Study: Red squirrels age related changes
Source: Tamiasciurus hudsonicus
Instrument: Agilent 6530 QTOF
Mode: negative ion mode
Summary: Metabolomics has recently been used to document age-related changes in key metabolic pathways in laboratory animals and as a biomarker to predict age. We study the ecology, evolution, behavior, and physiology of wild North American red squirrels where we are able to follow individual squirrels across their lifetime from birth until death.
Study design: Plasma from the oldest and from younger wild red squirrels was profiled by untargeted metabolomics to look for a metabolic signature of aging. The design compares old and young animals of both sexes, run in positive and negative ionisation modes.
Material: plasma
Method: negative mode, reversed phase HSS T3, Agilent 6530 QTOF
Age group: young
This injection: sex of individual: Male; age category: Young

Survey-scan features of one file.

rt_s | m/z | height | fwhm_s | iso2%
757 | 345.156 | 5.9e4 | 6 | 3
791 | 201.113 | 3.0e4 | 5 | -
791 | 385.187 | 2.5e4 | 5 | 9
797 | 159.102 | 3.6e4 | 6 | 2
814 | 411.238 | 1.1e4 | 5 | -
816 | 395.163 | 1.4e4 | 5 | 37
825 | 185.118 | 1.2e4 | 5 | -
830 | 236.078 | 3.2e4 | 21 | -
842 | 407.208 | 1.5e5 | 5 | 6
842 | 397.179 | 7.7e4 | 6 | 34
858 | 359.171 | 2.4e4 | 6 | 5
869 | 514.285 | 2.4e4 | 7 | 12
882 | 451.198 | 3.7e4 | 5 | 6
889 | 221.082 | 2.1e4 | 5 | -
905 | 215.129 | 5.3e4 | 5 | 2
908 | 329.067 | 1.1e4 | 6 | 6
913 | 546.301 | 1.7e4 | 5 | 13
919 | 360.239 | 3.3e4 | 6 | 4
925 | 966.001 | 4.6e4 | 7 | 4
925 | 119.036 | 3.7e4 | 3 | -
925 | 955.971 | 1.4e4 | 7 | 35
930 | 453.213 | 2.1e4 | 5 | 6
942 | 227.128 | 1.7e4 | 5 | -
944 | 547.219 | 2.3e4 | 5 | 7
945 | 453.213 | 2.8e4 | 5 | 6
945 | 514.285 | 2.3e4 | 7 | 10
946 | 453.214 | 2.8e4 | 6 | 6
955 | 253.144 | 1.2e4 | 5 | -
957 | 453.213 | 2.2e4 | 5 | 6
957 | 285.077 | 1.9e4 | 5 | 3
960 | 242.176 | 5.4e4 | 5 | 2
960 | 530.279 | 1.5e4 | 8 | 10
962 | 307.061 | 7.2e4 | 23 | 3
963 | 185.118 | 8.9e4 | 5 | 1
965 | 469.208 | 1.3e4 | 5 | 6
969 | 545.203 | 2.7e4 | 5 | 8
983 | 549.235 | 4.7e4 | 5 | 7
988 | 528.290 | 1.3e4 | 5 | -
990 | 455.229 | 1.1e5 | 5 | 5
994 | 275.166 | 3.0e4 | 5 | 4
